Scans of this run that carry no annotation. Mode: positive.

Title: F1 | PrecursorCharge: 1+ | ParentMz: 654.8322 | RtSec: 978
mz | Abund
102.1400 | 17.9
123.1460 | 5.2
179.0050 | 6.9
184.0720 | 39.9
185.0721 | 5.0
203.1181 | 6.4
216.1381 | 17.6
351.2600 | 5.7
386.2240 | 7.6
406.9360 | 6.1
426.8690 | 7.3
429.9601 | 10.8
471.9220 | 7.0
526.2330 | 22.6
527.2060 | 18.5
541.3540 | 5.9
581.3980 | 5.1
582.2250 | 23.9
582.7131 | 6.1
583.2850 | 100.0
583.7270 | 10.7
594.2540 | 5.7
637.4410 | 7.0
638.4460 | 5.6
638.8871 | 7.7
639.2600 | 28.0
639.5820 | 27.9
640.6061 | 9.7
END

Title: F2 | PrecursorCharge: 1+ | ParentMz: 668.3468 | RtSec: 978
mz | Abund
75.0660 | 3.5
84.0450 | 4.7
101.1081 | 3.8
102.0101 | 8.3
115.0750 | 3.8
123.0870 | 3.6
173.1680 | 3.9
183.8240 | 3.9
184.1640 | 93.0
185.0820 | 10.8
185.9891 | 9.2
202.1011 | 4.3
222.0160 | 3.5
285.2660 | 3.5
393.2391 | 4.0
426.1681 | 3.5
467.2420 | 4.0
485.2401 | 9.0
525.1470 | 14.0
552.2291 | 3.3
561.6821 | 4.0
576.7970 | 4.1
581.2891 | 100.0
597.5920 | 5.2
609.2740 | 4.9
637.3511 | 70.9
637.8180 | 5.9
650.4781 | 6.0
END

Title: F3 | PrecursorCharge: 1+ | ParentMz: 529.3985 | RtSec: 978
mz | Abund
125.1070 | 1.5
184.1680 | 100.0
185.0710 | 32.1
258.1190 | 2.7
259.0840 | 1.3
346.3490 | 1.1
347.3571 | 4.1
453.3971 | 2.1
512.4641 | 25.8
END

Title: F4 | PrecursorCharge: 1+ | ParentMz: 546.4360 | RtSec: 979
mz | Abund
60.0030 | 1.0
70.0560 | 1.5
71.1011 | 2.8
86.0841 | 4.5
87.1120 | 1.5
88.0950 | 100.0
88.9950 | 4.6
104.1380 | 41.7
105.0480 | 7.6
106.0680 | 2.0
121.0420 | 1.5
133.0560 | 3.5
147.0110 | 2.5
165.0901 | 1.9
184.1241 | 39.8
185.1210 | 1.4
291.2190 | 2.7
308.3021 | 5.7
341.2650 | 1.3
383.3230 | 1.3
396.3510 | 2.2
403.2950 | 1.4
440.4171 | 3.1
486.3080 | 5.3
486.8221 | 1.2
487.2580 | 32.3
528.3931 | 7.0
529.3490 | 1.4
END

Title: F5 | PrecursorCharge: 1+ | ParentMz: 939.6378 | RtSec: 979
mz | Abund
81.0670 | 6.9
145.1470 | 7.1
184.1020 | 15.2
210.1550 | 7.0
216.0620 | 7.9
235.2780 | 9.1
264.1120 | 7.5
285.1951 | 20.5
295.0570 | 13.0
333.1960 | 13.0
339.1330 | 17.3
340.2670 | 8.8
359.9310 | 7.2
405.0710 | 7.6
417.5010 | 10.0
467.5430 | 8.6
481.3311 | 100.0
481.7750 | 9.8
486.2410 | 13.6
511.3390 | 10.0
661.2991 | 10.9
741.2780 | 8.7
767.2200 | 14.1
783.6430 | 8.5
824.1060 | 18.4
825.3900 | 13.8
833.4861 | 10.7
921.2450 | 10.4
END

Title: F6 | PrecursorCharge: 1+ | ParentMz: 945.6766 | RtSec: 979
mz | Abund
81.0070 | 3.7
110.0331 | 5.2
119.1470 | 4.3
125.0450 | 5.4
155.1580 | 7.0
185.0410 | 6.6
193.1150 | 4.1
205.2241 | 5.0
221.1410 | 4.8
233.2690 | 4.7
240.2210 | 6.8
315.2451 | 11.7
343.3260 | 3.9
346.3520 | 100.0
397.7160 | 4.1
426.2350 | 6.2
469.1640 | 7.1
469.4650 | 13.9
486.2561 | 6.2
487.3240 | 19.0
497.2540 | 6.0
526.0720 | 3.8
531.3000 | 4.5
561.4070 | 6.2
575.2730 | 6.2
714.7470 | 6.2
857.6921 | 4.4
892.4480 | 4.9
END

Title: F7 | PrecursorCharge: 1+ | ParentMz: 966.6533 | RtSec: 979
mz | Abund
80.9720 | 1.2
154.9650 | 7.7
184.1260 | 1.1
198.0900 | 1.3
211.1950 | 1.1
215.9770 | 3.5
247.0430 | 2.1
261.0451 | 1.0
272.0700 | 2.9
308.3140 | 9.1
315.2280 | 6.5
315.6880 | 1.3
339.2820 | 100.0
339.8591 | 1.9
345.3780 | 1.4
345.9081 | 2.6
346.3101 | 99.1
346.7791 | 4.6
347.4281 | 1.2
419.1790 | 8.1
426.1940 | 4.5
462.2990 | 17.7
469.3160 | 13.5
469.7580 | 3.3
480.2621 | 16.1
487.3751 | 21.1
489.7711 | 1.0
906.7441 | 1.1
END

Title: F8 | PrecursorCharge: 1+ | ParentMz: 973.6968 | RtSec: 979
mz | Abund
124.0500 | 2.5
153.0150 | 1.8
155.0700 | 4.8
183.8761 | 4.6
215.8940 | 1.8
272.0370 | 4.0
273.2041 | 4.1
274.2461 | 1.8
315.3521 | 5.8
317.3761 | 5.5
345.3670 | 2.1
346.3910 | 100.0
347.0721 | 12.2
347.4200 | 87.6
348.3490 | 57.5
426.3031 | 7.4
427.0880 | 2.9
469.3740 | 13.4
470.1470 | 4.2
470.5090 | 1.8
471.3210 | 7.3
480.1680 | 2.2
487.2661 | 13.7
487.7250 | 1.8
488.2971 | 11.5
489.4080 | 9.5
496.3620 | 10.1
644.0950 | 2.5
END

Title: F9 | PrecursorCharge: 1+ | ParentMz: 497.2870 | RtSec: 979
mz | Abund
59.9691 | 2.5
87.1001 | 3.4
104.0820 | 88.3
105.1200 | 33.6
106.0881 | 9.5
123.1640 | 1.1
125.0960 | 1.2
184.1410 | 100.0
185.0680 | 50.4
186.0650 | 35.3
258.0660 | 1.3
258.9240 | 1.0
260.0941 | 1.7
313.3761 | 1.1
314.3340 | 1.5
315.3170 | 3.7
357.3520 | 1.7
421.3621 | 1.8
480.3711 | 25.8
END

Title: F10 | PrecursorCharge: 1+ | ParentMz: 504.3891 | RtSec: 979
mz | Abund
69.0280 | 3.2
71.0261 | 3.6
81.0690 | 5.6
83.0811 | 3.3
85.0510 | 4.0
86.0810 | 100.0
95.0720 | 4.2
97.0500 | 4.4
102.0841 | 8.3
109.0970 | 5.2
117.1270 | 2.6
121.0510 | 3.2
125.0450 | 13.9
135.1470 | 2.9
159.0161 | 48.4
163.0000 | 18.0
181.0611 | 10.6
184.0890 | 10.4
251.1080 | 4.8
265.2191 | 3.4
299.9891 | 2.5
309.2161 | 3.9
340.2711 | 7.8
363.4240 | 2.6
367.2970 | 48.9
381.3430 | 10.7
445.3200 | 85.6
461.2310 | 6.1
END

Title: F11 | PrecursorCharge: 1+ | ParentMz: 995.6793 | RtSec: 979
mz | Abund
145.9750 | 1.4
297.3321 | 1.7
325.7150 | 1.0
346.2330 | 5.4
386.3071 | 1.8
448.2890 | 18.1
449.4120 | 1.3
453.1831 | 1.2
466.3220 | 100.0
467.2940 | 2.1
491.1730 | 1.0
492.2390 | 1.2
508.9561 | 1.9
509.4170 | 53.7
END

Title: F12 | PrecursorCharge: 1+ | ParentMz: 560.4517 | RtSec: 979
mz | Abund
60.0090 | 4.4
85.0900 | 32.9
87.0341 | 4.4
95.1060 | 4.8
103.0950 | 100.0
105.0640 | 5.8
117.0140 | 3.2
123.0600 | 6.7
184.0990 | 6.8
184.9200 | 4.5
185.9660 | 4.0
286.2291 | 8.8
315.2220 | 3.6
339.3300 | 3.4
343.0060 | 3.9
346.3520 | 3.9
347.3961 | 5.4
397.2851 | 7.9
398.2761 | 20.7
398.9940 | 3.9
414.3231 | 11.5
429.3481 | 3.1
455.1700 | 6.7
502.3500 | 12.6
505.3421 | 3.6
525.3401 | 5.2
543.2370 | 3.7
543.6780 | 5.4
END

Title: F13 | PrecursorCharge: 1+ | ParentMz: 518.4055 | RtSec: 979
mz | Abund
59.0090 | 1.6
59.9860 | 18.7
146.9440 | 8.0
159.0230 | 2.2
184.0920 | 1.8
313.2981 | 7.6
381.2950 | 2.5
458.8081 | 2.3
459.2720 | 100.0
518.4100 | 19.2
END

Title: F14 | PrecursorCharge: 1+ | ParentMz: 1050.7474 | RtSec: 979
mz | Abund
86.0580 | 8.4
104.1240 | 89.8
124.9750 | 2.2
184.0130 | 100.0
257.8140 | 1.0
258.1380 | 1.7
339.1210 | 1.4
346.2270 | 2.2
445.1151 | 1.1
483.1691 | 1.6
504.3831 | 14.6
511.3690 | 14.0
512.1650 | 1.0
522.3660 | 66.5
522.9290 | 2.6
528.2601 | 1.7
529.0261 | 1.6
529.4730 | 61.3
530.3080 | 1.8
543.4000 | 1.2
928.6671 | 1.4
END

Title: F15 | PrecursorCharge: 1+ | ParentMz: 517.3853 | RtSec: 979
mz | Abund
58.9971 | 100.0
72.9430 | 2.9
81.0091 | 3.6
83.9751 | 3.8
102.1370 | 18.4
103.1350 | 2.9
119.0770 | 5.3
123.1510 | 5.9
135.0620 | 3.3
149.0740 | 4.4
159.0780 | 6.1
184.2010 | 5.9
202.0970 | 11.0
215.9891 | 4.0
221.0190 | 7.4
225.1530 | 4.1
239.0850 | 11.6
264.0821 | 4.3
285.1060 | 4.2
291.1710 | 2.8
341.4201 | 5.5
384.7450 | 3.5
446.1801 | 4.1
457.3350 | 4.0
471.4200 | 2.6
499.1490 | 5.8
499.5970 | 4.8
517.3911 | 54.2
END

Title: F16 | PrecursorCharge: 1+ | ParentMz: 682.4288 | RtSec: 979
mz | Abund
69.0971 | 1.8
89.1211 | 2.3
125.0760 | 1.7
133.0210 | 4.6
183.8080 | 11.8
184.1331 | 100.0
221.9461 | 1.6
224.8240 | 1.7
239.1221 | 1.8
240.1011 | 1.7
299.0291 | 2.7
340.1911 | 1.7
476.7541 | 2.4
478.3080 | 3.2
499.2201 | 2.4
525.2291 | 2.0
550.3080 | 4.5
550.7170 | 2.5
581.1721 | 8.1
581.5220 | 1.5
593.6490 | 2.3
611.7080 | 4.7
622.3721 | 2.0
633.4641 | 5.6
636.9451 | 1.9
637.3500 | 4.3
647.5681 | 2.0
648.5140 | 5.9
END

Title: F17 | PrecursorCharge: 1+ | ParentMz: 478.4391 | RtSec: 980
mz | Abund
81.0581 | 1.7
83.0151 | 1.7
86.1200 | 4.4
95.0530 | 2.1
97.0850 | 1.9
109.1451 | 1.6
117.0161 | 19.7
118.0760 | 7.2
119.0741 | 4.9
123.0451 | 1.7
135.1510 | 1.7
149.0181 | 1.9
159.0300 | 2.5
159.9910 | 1.5
189.1301 | 1.6
265.2870 | 2.7
266.2531 | 2.9
267.3000 | 4.0
300.9791 | 1.8
339.3520 | 5.2
340.3200 | 5.5
341.3700 | 17.0
381.3410 | 17.1
382.3620 | 18.6
383.3130 | 100.0
383.9651 | 1.6
419.2791 | 3.5
443.3550 | 2.1
END

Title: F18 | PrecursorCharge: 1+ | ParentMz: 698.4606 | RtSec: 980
mz | Abund
104.0350 | 1.3
149.0150 | 2.0
167.0250 | 1.4
184.0540 | 100.0
185.0480 | 21.7
202.0740 | 1.5
221.1140 | 2.1
222.1131 | 5.9
222.9550 | 1.2
225.0381 | 4.1
225.9460 | 2.5
226.8710 | 1.1
239.0340 | 5.8
240.0670 | 3.3
282.0770 | 1.6
295.1480 | 2.1
296.2090 | 1.7
299.1170 | 3.4
300.1210 | 1.9
341.2240 | 2.2
354.1010 | 1.0
355.1060 | 1.5
369.1590 | 1.2
370.1000 | 1.5
550.3190 | 1.1
551.3580 | 5.5
607.3610 | 2.5
665.5690 | 10.2
END

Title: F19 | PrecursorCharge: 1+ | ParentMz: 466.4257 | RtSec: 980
mz | Abund
57.0421 | 1.2
61.9771 | 4.8
83.0851 | 1.2
85.0721 | 2.8
89.0520 | 4.3
102.0851 | 3.6
120.9471 | 1.6
133.0970 | 3.2
184.1420 | 1.8
195.0580 | 2.8
309.3091 | 21.1
326.3441 | 15.6
346.3260 | 11.7
366.3701 | 100.0
367.0201 | 1.8
386.3510 | 1.8
392.3430 | 1.3
410.4020 | 3.0
448.3680 | 3.3
END

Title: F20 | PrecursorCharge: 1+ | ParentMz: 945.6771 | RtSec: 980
mz | Abund
184.1850 | 27.6
201.1310 | 10.9
202.2111 | 9.8
238.7300 | 10.5
297.1301 | 18.8
319.2510 | 10.9
333.2830 | 10.9
346.3270 | 100.0
347.3000 | 86.7
391.1451 | 13.3
394.2790 | 13.2
453.9920 | 10.1
459.0680 | 11.9
464.4820 | 10.9
483.1581 | 13.7
487.4000 | 14.4
488.0860 | 20.4
559.1220 | 12.5
642.4350 | 9.4
700.3050 | 9.7
714.4880 | 10.5
734.1090 | 16.8
814.3800 | 8.9
828.6151 | 12.5
858.2820 | 10.0
860.7740 | 9.3
899.6110 | 17.7
928.5710 | 10.9
END

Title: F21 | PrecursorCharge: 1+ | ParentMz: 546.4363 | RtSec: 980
mz | Abund
71.0830 | 3.0
86.0750 | 2.8
87.0771 | 1.8
88.0421 | 100.0
89.0670 | 26.1
104.1441 | 21.1
105.1100 | 4.7
119.0500 | 4.6
121.0650 | 2.1
122.0230 | 1.2
133.0710 | 3.7
147.0920 | 1.3
184.0291 | 25.0
184.9880 | 6.3
276.1070 | 1.1
284.2830 | 1.0
292.2990 | 1.1
308.2350 | 2.9
309.2150 | 7.4
384.3381 | 1.2
397.4140 | 1.4
441.3290 | 1.0
486.1930 | 2.4
487.2710 | 5.3
488.2850 | 12.6
511.3840 | 1.2
529.3260 | 7.4
530.4150 | 1.4
END

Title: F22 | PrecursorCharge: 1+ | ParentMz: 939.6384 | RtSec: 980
mz | Abund
111.0320 | 37.3
183.9251 | 29.3
197.7890 | 15.5
201.0520 | 52.7
216.0201 | 19.9
272.9430 | 21.7
298.0140 | 21.4
313.2610 | 100.0
328.0430 | 71.5
339.2000 | 43.8
342.1520 | 30.2
346.3150 | 59.8
437.3091 | 60.7
473.2060 | 21.3
481.2710 | 47.7
482.3051 | 56.8
487.0470 | 15.6
527.4660 | 18.4
539.2700 | 19.1
578.2430 | 21.4
599.0620 | 26.4
662.8860 | 35.6
678.7430 | 21.3
695.7330 | 18.8
771.5261 | 38.2
819.0211 | 17.0
913.7701 | 15.0
923.5660 | 16.8
END

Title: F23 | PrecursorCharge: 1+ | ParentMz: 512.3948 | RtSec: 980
mz | Abund
71.0321 | 1.6
81.1141 | 2.9
87.0881 | 3.2
89.0610 | 7.4
102.0431 | 3.6
104.1311 | 35.4
106.0741 | 2.7
123.0900 | 19.4
133.0811 | 5.9
177.1700 | 2.4
184.0811 | 75.8
185.0540 | 27.7
186.0831 | 23.3
255.2440 | 13.6
272.2410 | 3.3
283.1060 | 1.4
312.3030 | 100.0
312.7771 | 2.6
327.2040 | 4.2
329.3020 | 1.4
338.2160 | 2.4
340.3150 | 2.4
441.3921 | 1.4
453.3940 | 5.8
459.3070 | 2.2
468.2810 | 2.5
469.3450 | 5.8
494.4340 | 12.7
END

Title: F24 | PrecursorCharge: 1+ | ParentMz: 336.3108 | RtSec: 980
mz | Abund
55.0511 | 5.1
57.0120 | 49.9
67.0020 | 7.4
68.9671 | 6.6
70.9770 | 25.1
81.0240 | 17.5
83.1080 | 14.8
88.9550 | 100.0
94.9670 | 11.5
97.0351 | 7.1
100.0081 | 5.2
106.9730 | 7.7
109.1330 | 9.3
111.1190 | 3.9
114.0091 | 3.9
120.9500 | 3.6
123.0690 | 7.1
133.1100 | 29.0
137.1720 | 4.5
147.1010 | 4.5
149.0841 | 10.8
149.9501 | 5.7
151.0571 | 63.4
203.1580 | 4.2
258.8840 | 3.9
301.0660 | 3.8
318.2130 | 8.2
319.3560 | 14.8
END

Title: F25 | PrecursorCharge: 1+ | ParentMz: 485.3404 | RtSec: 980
mz | Abund
61.9911 | 5.7
73.0621 | 13.0
81.0370 | 3.7
85.0780 | 3.1
89.0141 | 5.9
102.1251 | 6.7
129.1510 | 4.5
133.1500 | 5.0
134.0510 | 2.7
135.0220 | 3.2
146.9751 | 35.7
184.2370 | 6.6
202.1210 | 3.5
283.2550 | 9.4
284.3521 | 16.3
285.1960 | 4.7
300.3200 | 6.1
301.3231 | 9.0
339.3130 | 34.2
340.3920 | 40.0
341.0260 | 4.5
341.4190 | 100.0
341.9641 | 4.7
344.3380 | 36.4
367.3660 | 2.7
425.3460 | 2.6
441.1520 | 3.5
467.2640 | 2.6
END

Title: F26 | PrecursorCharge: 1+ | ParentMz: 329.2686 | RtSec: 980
mz | Abund
54.9880 | 7.9
56.9610 | 18.5
69.0571 | 11.1
83.0661 | 8.3
93.1211 | 6.7
94.9980 | 14.1
97.0841 | 14.8
98.9861 | 100.0
107.0460 | 8.4
109.0140 | 11.9
111.1161 | 7.5
121.1541 | 20.2
123.1071 | 8.5
135.1440 | 22.7
148.9741 | 14.2
163.1170 | 7.3
175.1100 | 12.5
177.0740 | 7.6
187.1630 | 24.6
203.2290 | 7.0
219.1120 | 17.5
221.1071 | 7.7
221.9570 | 12.7
239.9700 | 14.1
255.1831 | 6.5
269.1271 | 6.2
273.1480 | 6.6
311.2370 | 33.0
END

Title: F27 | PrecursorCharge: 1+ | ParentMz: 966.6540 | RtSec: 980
mz | Abund
104.0610 | 10.9
111.0991 | 10.9
154.9501 | 13.4
184.1271 | 26.7
308.2821 | 19.6
339.3560 | 66.8
340.3150 | 100.0
341.2850 | 36.2
346.3780 | 90.8
347.2470 | 40.6
348.3451 | 13.7
376.9781 | 18.1
391.1551 | 17.0
415.0391 | 11.2
448.2310 | 10.2
449.3530 | 12.4
463.2930 | 11.9
467.2761 | 19.9
470.2420 | 21.4
470.5520 | 13.1
474.2590 | 11.0
481.3130 | 9.9
482.1781 | 31.1
487.5251 | 24.3
509.5641 | 23.8
510.3980 | 13.8
543.4490 | 14.3
835.5520 | 11.5
END

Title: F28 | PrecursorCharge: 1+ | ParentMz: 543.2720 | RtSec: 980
mz | Abund
84.9580 | 3.3
86.0300 | 6.7
105.0971 | 10.2
183.9601 | 81.3
184.9340 | 5.2
216.0551 | 13.8
224.9481 | 3.3
229.0760 | 7.1
253.9720 | 3.5
272.0150 | 100.0
293.9030 | 3.3
294.9420 | 8.4
320.7240 | 4.0
321.1411 | 21.7
335.1551 | 3.1
339.2480 | 10.4
346.2191 | 7.6
346.7461 | 3.6
349.0081 | 6.3
360.6990 | 3.3
363.0610 | 9.1
377.1180 | 18.3
389.2791 | 3.2
437.2390 | 4.8
482.2180 | 58.5
483.0590 | 8.3
484.2371 | 41.5
525.4360 | 14.2
END

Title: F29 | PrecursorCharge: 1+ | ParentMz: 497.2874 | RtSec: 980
mz | Abund
56.9230 | 3.6
86.0620 | 8.9
87.0811 | 8.9
104.1401 | 99.4
106.0860 | 18.6
107.1391 | 4.2
123.0710 | 6.4
159.0450 | 4.6
184.0680 | 100.0
185.0511 | 58.0
186.0860 | 60.1
187.1261 | 19.4
202.0720 | 4.8
216.0150 | 4.4
260.0010 | 4.0
263.2461 | 4.5
285.2590 | 4.0
298.1160 | 4.4
358.2780 | 3.7
391.7900 | 4.7
392.4190 | 4.5
399.2841 | 4.0
419.3081 | 5.8
422.2220 | 3.7
439.2730 | 3.7
443.3311 | 4.0
446.4500 | 4.1
481.3430 | 36.0
END

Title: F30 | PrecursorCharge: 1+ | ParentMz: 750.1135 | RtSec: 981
mz | Abund
69.9190 | 7.6
81.0950 | 5.7
93.0990 | 6.2
95.0200 | 7.3
97.8760 | 9.5
110.1011 | 8.4
111.0620 | 14.9
125.9530 | 6.9
127.9930 | 9.5
154.1470 | 20.3
172.0110 | 11.9
184.0830 | 100.0
185.0171 | 8.8
197.9961 | 6.6
222.2321 | 7.5
227.1410 | 6.1
265.1150 | 5.8
279.2980 | 5.8
328.1650 | 10.7
386.9881 | 5.4
459.7840 | 6.1
510.2171 | 8.0
550.2551 | 11.9
606.2051 | 14.9
620.6740 | 6.8
628.3840 | 13.1
662.4000 | 6.1
669.8860 | 7.4
END

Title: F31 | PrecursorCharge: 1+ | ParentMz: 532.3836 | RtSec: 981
mz | Abund
74.0611 | 100.0
74.9751 | 17.6
86.0640 | 6.8
104.1161 | 28.6
117.0520 | 10.0
119.0820 | 5.6
120.0880 | 2.7
146.9340 | 9.4
149.1080 | 5.5
167.0401 | 3.7
184.0170 | 10.9
185.0000 | 3.9
185.9771 | 6.2
187.0650 | 3.0
221.0800 | 6.4
225.0850 | 9.5
239.0330 | 12.2
295.0230 | 2.7
299.0891 | 2.9
328.2800 | 10.1
339.3110 | 4.0
340.2791 | 5.0
381.3100 | 12.8
382.3100 | 24.2
472.2550 | 6.0
473.2700 | 7.6
474.2570 | 47.4
515.4720 | 7.0
END

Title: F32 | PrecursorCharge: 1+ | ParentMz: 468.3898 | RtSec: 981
mz | Abund
56.9481 | 13.1
59.9420 | 6.6
61.9620 | 8.3
71.0420 | 7.9
80.9661 | 5.7
86.1030 | 5.5
88.0680 | 25.5
88.9781 | 56.2
104.0691 | 63.1
123.1060 | 5.9
133.0981 | 49.9
177.0210 | 15.8
184.1040 | 71.5
257.2120 | 5.8
271.2101 | 5.7
283.0490 | 18.1
310.1430 | 10.0
311.3180 | 17.5
327.2810 | 32.0
328.2701 | 12.0
366.2510 | 11.4
367.2400 | 26.0
368.3680 | 100.0
368.9961 | 5.3
371.9250 | 4.9
412.2921 | 7.8
415.4330 | 7.4
450.3540 | 21.2
END

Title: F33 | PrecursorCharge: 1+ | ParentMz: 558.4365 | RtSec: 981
mz | Abund
58.9180 | 1.8
68.9840 | 1.4
82.9731 | 6.8
84.0960 | 2.0
100.1080 | 100.0
101.0300 | 23.5
102.0491 | 2.5
111.1461 | 1.3
180.9371 | 1.3
184.1570 | 1.9
203.2090 | 1.9
265.1411 | 1.4
291.0041 | 1.3
305.7801 | 1.4
328.1800 | 1.3
341.1640 | 2.0
345.3290 | 1.6
373.3811 | 2.3
383.3321 | 1.9
384.2420 | 1.3
405.8260 | 1.5
412.1021 | 1.4
419.1341 | 1.7
429.3840 | 3.0
481.3971 | 1.6
486.3690 | 1.8
492.7140 | 1.8
541.4410 | 3.3
END

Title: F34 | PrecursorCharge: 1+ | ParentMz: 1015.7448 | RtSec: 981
mz | Abund
85.9850 | 6.7
104.1301 | 93.8
167.9510 | 9.9
184.1030 | 97.4
185.0610 | 2.1
312.9850 | 1.7
313.3590 | 2.1
469.8860 | 3.4
470.2971 | 60.4
470.8450 | 4.5
471.2150 | 2.9
478.4740 | 13.3
488.2300 | 2.4
496.4180 | 62.5
497.1821 | 1.2
504.0930 | 2.3
504.4171 | 13.6
504.7170 | 2.0
522.4130 | 72.8
529.6111 | 3.2
530.3940 | 7.9
530.9711 | 2.9
531.3781 | 100.0
532.2310 | 4.2
593.2020 | 2.0
739.4520 | 4.8
895.5720 | 2.2
895.9880 | 2.2
END

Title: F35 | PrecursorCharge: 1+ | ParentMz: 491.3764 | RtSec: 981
mz | Abund
58.9940 | 17.4
80.9390 | 19.0
87.9980 | 20.6
95.0970 | 24.7
109.1110 | 13.8
117.0611 | 29.2
121.0020 | 12.4
122.9320 | 26.9
137.0460 | 14.8
147.0091 | 23.0
149.1100 | 13.2
203.0600 | 15.5
221.1240 | 19.2
345.3000 | 19.2
346.3951 | 13.1
348.4110 | 43.7
350.3990 | 44.9
361.2310 | 19.8
379.3090 | 26.8
381.2451 | 14.9
382.3590 | 100.0
391.1860 | 21.1
391.8170 | 15.7
417.2570 | 17.9
435.0851 | 18.4
447.4010 | 21.0
455.5280 | 26.3
473.3670 | 91.5
END

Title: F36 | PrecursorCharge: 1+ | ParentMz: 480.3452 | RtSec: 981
mz | Abund
62.0580 | 8.4
125.0640 | 3.2
155.0450 | 3.2
181.1241 | 6.7
184.1040 | 12.7
198.1201 | 1.0
216.1281 | 1.8
240.1290 | 9.5
265.3200 | 3.6
308.3800 | 7.2
339.3221 | 100.0
340.0910 | 2.2
419.2411 | 1.7
462.3330 | 1.7
480.3510 | 68.1
END

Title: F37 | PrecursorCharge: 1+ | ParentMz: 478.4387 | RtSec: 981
mz | Abund
56.9260 | 6.2
81.0090 | 8.8
86.0860 | 8.0
102.0761 | 10.0
117.0490 | 23.9
118.0291 | 14.1
119.0170 | 14.4
123.1131 | 21.7
149.0300 | 11.8
184.0960 | 10.4
202.1120 | 23.7
227.9311 | 6.4
240.0840 | 7.7
284.2030 | 9.8
285.2100 | 13.6
298.0810 | 5.7
301.9620 | 8.2
335.1451 | 6.1
338.1760 | 6.5
340.3351 | 14.8
341.3580 | 11.9
342.3550 | 15.9
382.3531 | 33.6
383.0891 | 11.1
384.3150 | 100.0
412.7711 | 16.5
420.3950 | 7.9
461.3710 | 7.2
END

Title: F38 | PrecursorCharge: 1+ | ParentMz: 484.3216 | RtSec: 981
mz | Abund
58.9900 | 1.2
61.9901 | 2.5
73.0421 | 8.5
81.0630 | 1.8
85.1220 | 1.8
89.0691 | 7.7
90.0130 | 2.3
103.0891 | 2.0
123.1230 | 6.1
129.1540 | 3.3
133.0610 | 6.1
134.1280 | 2.9
135.1620 | 1.7
177.0961 | 1.7
178.1140 | 1.0
202.1430 | 1.9
216.1570 | 1.4
283.2531 | 17.7
284.1690 | 5.5
284.6930 | 1.2
285.2201 | 6.8
300.2940 | 11.3
340.3730 | 100.0
366.3300 | 2.3
413.0700 | 1.1
422.3730 | 1.9
423.3130 | 1.0
424.3870 | 5.4
END

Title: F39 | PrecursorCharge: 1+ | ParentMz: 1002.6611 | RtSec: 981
mz | Abund
104.1330 | 54.6
109.0411 | 3.3
111.0130 | 4.4
180.9310 | 3.1
184.0331 | 56.5
201.0641 | 22.2
255.2340 | 7.1
260.2740 | 2.9
262.2000 | 2.1
392.1660 | 3.3
401.1620 | 12.6
409.8080 | 2.2
480.0140 | 4.3
480.4140 | 62.6
483.3330 | 2.9
504.2711 | 10.8
517.6931 | 2.1
522.3540 | 100.0
533.7290 | 4.5
585.3530 | 2.2
601.4350 | 6.9
646.1250 | 2.3
661.3450 | 2.1
758.7551 | 2.4
858.6490 | 2.8
881.4190 | 2.0
942.4730 | 2.3
983.1061 | 2.1
END

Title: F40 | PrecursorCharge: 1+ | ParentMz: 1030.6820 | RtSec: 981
mz | Abund
86.1080 | 21.7
104.1410 | 96.2
147.0150 | 15.2
171.1450 | 11.1
255.1651 | 9.7
277.2900 | 20.0
346.2530 | 9.2
386.2791 | 10.3
419.3640 | 8.9
441.1681 | 11.2
443.2211 | 15.8
483.3220 | 10.2
485.0461 | 20.4
485.3470 | 80.4
486.0680 | 11.3
492.3610 | 57.2
525.5460 | 8.0
533.2770 | 8.2
544.2840 | 100.0
551.5620 | 12.6
580.6470 | 8.0
589.3980 | 9.4
590.2140 | 24.9
590.5340 | 10.0
646.6030 | 9.7
847.5140 | 14.4
971.6360 | 8.9
972.0650 | 7.9
END

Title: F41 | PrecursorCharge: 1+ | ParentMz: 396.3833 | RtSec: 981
mz | Abund
55.0370 | 1.8
57.0030 | 5.4
58.0070 | 100.0
59.0190 | 1.4
66.9270 | 2.6
69.0570 | 3.1
71.0211 | 2.9
80.9690 | 15.9
83.0201 | 1.6
84.1130 | 7.5
85.0580 | 3.3
88.0131 | 2.4
89.1191 | 4.3
95.0810 | 4.5
109.0860 | 2.2
123.1370 | 39.2
140.1431 | 19.9
142.0260 | 6.7
173.0951 | 1.7
184.1121 | 2.4
194.9350 | 1.5
197.0660 | 1.7
202.0911 | 1.8
255.0760 | 2.5
296.1671 | 1.4
340.2270 | 4.3
361.0090 | 1.5
379.2790 | 2.0
END

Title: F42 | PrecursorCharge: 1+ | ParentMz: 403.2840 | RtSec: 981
mz | Abund
57.0041 | 7.5
72.9871 | 3.8
95.1070 | 2.0
99.0650 | 12.4
100.0691 | 5.1
121.0600 | 2.2
129.0190 | 2.2
148.9601 | 4.9
166.9931 | 2.6
171.0941 | 100.0
185.0150 | 1.9
221.0730 | 6.5
222.0611 | 8.6
225.0331 | 15.3
226.0520 | 17.5
227.1170 | 3.3
228.0370 | 2.4
238.9390 | 8.1
240.0340 | 12.0
293.2231 | 1.8
295.1560 | 4.3
296.0730 | 13.9
299.0050 | 2.1
299.7960 | 2.8
300.1571 | 4.0
311.1200 | 1.8
314.0570 | 2.5
347.3060 | 2.1
END

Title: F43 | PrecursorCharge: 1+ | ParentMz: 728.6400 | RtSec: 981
mz | Abund
70.9941 | 12.2
94.9540 | 8.6
101.0241 | 11.1
111.0820 | 24.9
118.9311 | 7.9
145.1540 | 7.7
183.1600 | 8.6
184.0590 | 100.0
185.1250 | 15.9
185.9340 | 8.5
201.1160 | 37.8
216.1210 | 13.4
228.0430 | 64.0
255.0000 | 9.4
271.1490 | 18.9
273.1210 | 13.9
328.1600 | 89.8
401.1730 | 28.1
401.8320 | 8.6
402.2230 | 7.8
428.4410 | 11.0
473.2180 | 11.3
486.3060 | 8.5
545.4001 | 38.3
545.7510 | 10.9
669.3961 | 14.4
672.4131 | 11.7
693.6800 | 10.6
END

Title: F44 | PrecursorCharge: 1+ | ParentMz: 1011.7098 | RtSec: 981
mz | Abund
86.0300 | 44.0
120.1171 | 22.8
167.9560 | 38.6
183.9381 | 53.0
221.1850 | 20.9
444.2310 | 26.5
463.2801 | 68.2
464.5240 | 24.2
470.1060 | 24.4
470.4080 | 83.4
471.1510 | 80.8
479.2350 | 20.6
482.1400 | 100.0
493.1100 | 25.4
502.4241 | 46.3
504.1841 | 31.2
523.5970 | 70.6
524.2860 | 49.4
524.6220 | 38.8
525.1010 | 31.1
525.7790 | 22.7
531.2360 | 72.8
532.2401 | 27.7
532.5450 | 32.8
551.2070 | 20.6
599.1300 | 27.9
845.6750 | 57.1
889.6591 | 25.9
END

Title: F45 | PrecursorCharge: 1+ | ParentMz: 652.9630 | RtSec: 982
mz | Abund
355.0370 | 8.4
356.7540 | 6.2
357.8520 | 6.5
384.8130 | 45.1
416.1400 | 4.6
426.4500 | 16.0
426.8900 | 21.7
441.9011 | 13.4
468.8690 | 56.9
483.6541 | 8.3
484.1500 | 6.2
485.0060 | 6.5
498.3581 | 9.4
510.9190 | 44.4
514.7470 | 11.4
523.0421 | 9.5
525.9410 | 57.7
541.1691 | 10.6
552.8940 | 100.0
553.3270 | 8.4
556.3480 | 4.8
557.9170 | 6.7
579.3510 | 12.3
584.8460 | 21.9
597.1520 | 7.9
609.2040 | 7.3
635.5900 | 4.4
652.9700 | 10.5
END

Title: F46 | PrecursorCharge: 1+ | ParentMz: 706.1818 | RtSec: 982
mz | Abund
69.0681 | 1.8
70.0791 | 1.1
81.0891 | 2.0
84.1040 | 2.8
93.0530 | 1.6
95.0630 | 1.5
97.1311 | 1.4
98.0841 | 5.3
100.0670 | 3.3
112.1050 | 13.5
121.1510 | 1.6
126.0721 | 19.3
140.1261 | 9.6
147.0590 | 1.4
149.1260 | 3.7
154.1850 | 2.5
164.2000 | 2.4
165.1510 | 8.5
175.1840 | 1.8
182.1670 | 100.0
184.1570 | 36.1
192.1920 | 5.9
210.1440 | 26.0
228.1660 | 73.1
END

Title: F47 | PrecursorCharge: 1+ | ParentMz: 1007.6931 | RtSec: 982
mz | Abund
104.0980 | 100.0
123.0250 | 12.0
184.0590 | 79.6
193.0311 | 11.8
220.8231 | 15.4
328.2001 | 33.9
399.3551 | 14.5
421.2810 | 12.8
463.1641 | 26.1
470.1891 | 28.6
470.5150 | 12.5
477.0370 | 24.8
480.2880 | 44.4
492.4790 | 19.8
498.2960 | 12.7
499.3220 | 10.8
504.2570 | 21.4
508.4160 | 21.7
512.2900 | 12.5
522.5600 | 45.9
528.3920 | 20.3
551.4190 | 13.8
560.2061 | 15.0
566.0820 | 13.2
592.4400 | 12.7
689.4720 | 19.1
881.2040 | 10.7
947.7800 | 20.6
END

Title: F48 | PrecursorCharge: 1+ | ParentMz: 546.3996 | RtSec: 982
mz | Abund
70.9690 | 4.0
86.0670 | 5.6
88.0650 | 100.0
89.0530 | 27.9
104.1270 | 43.3
105.0440 | 14.5
106.0510 | 3.8
119.0400 | 9.4
121.0590 | 7.4
133.0480 | 20.1
134.0930 | 3.6
147.1300 | 3.8
165.1060 | 3.9
184.0860 | 52.1
185.0701 | 15.2
211.0740 | 3.6
307.0270 | 7.0
308.1851 | 18.1
309.2170 | 28.9
397.3730 | 6.7
404.1740 | 4.7
441.4690 | 3.8
450.3931 | 6.7
486.2151 | 3.9
487.1740 | 6.9
488.2520 | 18.1
511.4570 | 4.9
529.3671 | 16.9
END

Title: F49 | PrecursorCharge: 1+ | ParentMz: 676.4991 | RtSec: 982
mz | Abund
81.0590 | 4.4
85.1140 | 3.9
87.0070 | 4.4
89.0210 | 13.2
95.1090 | 3.0
115.0161 | 1.4
117.0651 | 1.6
121.1511 | 3.0
133.0680 | 17.8
137.0480 | 2.2
147.0141 | 1.6
149.0351 | 1.8
163.0801 | 1.4
165.0600 | 2.4
174.9721 | 1.4
177.0441 | 5.9
180.1290 | 1.8
184.0870 | 100.0
198.1011 | 6.9
209.1070 | 1.5
212.2031 | 2.2
289.0490 | 3.5
333.1310 | 6.1
334.2630 | 1.5
552.9070 | 2.3
658.6670 | 1.9
659.4210 | 3.5
676.5031 | 18.7
END

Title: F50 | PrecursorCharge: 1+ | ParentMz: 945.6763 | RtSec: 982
mz | Abund
101.0351 | 27.4
103.9610 | 41.6
111.0140 | 39.2
173.0620 | 37.2
183.2261 | 26.6
201.0240 | 55.6
202.1040 | 34.7
253.2700 | 27.6
255.0731 | 73.3
309.6851 | 47.1
311.1241 | 100.0
328.1750 | 72.5
332.0201 | 36.7
347.3950 | 28.1
359.3370 | 28.8
447.2690 | 58.8
456.1900 | 30.8
468.0990 | 72.7
469.1011 | 30.3
485.3170 | 29.7
486.4020 | 43.3
511.2960 | 36.7
529.1401 | 48.6
673.4700 | 46.6
800.5330 | 31.0
828.6750 | 34.2
858.6201 | 31.4
939.5290 | 51.1
END

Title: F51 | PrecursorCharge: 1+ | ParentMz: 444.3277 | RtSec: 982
mz | Abund
56.9510 | 6.6
71.0630 | 12.0
81.0440 | 2.0
97.0940 | 1.7
121.1610 | 5.4
139.1131 | 14.7
149.0590 | 2.5
157.0330 | 1.6
167.0220 | 2.0
185.0280 | 30.4
202.2470 | 1.4
203.1301 | 100.0
204.1340 | 1.2
205.0550 | 1.3
221.1420 | 1.6
222.1080 | 1.3
239.0470 | 2.3
240.1280 | 1.7
315.2340 | 3.2
384.2650 | 1.7
END

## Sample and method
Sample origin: Homo sapiens
Mass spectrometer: Orbitrap Eclipse
Preparation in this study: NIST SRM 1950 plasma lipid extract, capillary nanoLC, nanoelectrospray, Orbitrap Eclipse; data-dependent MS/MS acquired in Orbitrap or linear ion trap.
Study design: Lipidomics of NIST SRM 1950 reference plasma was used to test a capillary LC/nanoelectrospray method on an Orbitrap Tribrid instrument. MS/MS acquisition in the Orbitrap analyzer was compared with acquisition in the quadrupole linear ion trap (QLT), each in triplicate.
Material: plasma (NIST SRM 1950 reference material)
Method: MS/MS in quadrupole linear ion trap
Dataset: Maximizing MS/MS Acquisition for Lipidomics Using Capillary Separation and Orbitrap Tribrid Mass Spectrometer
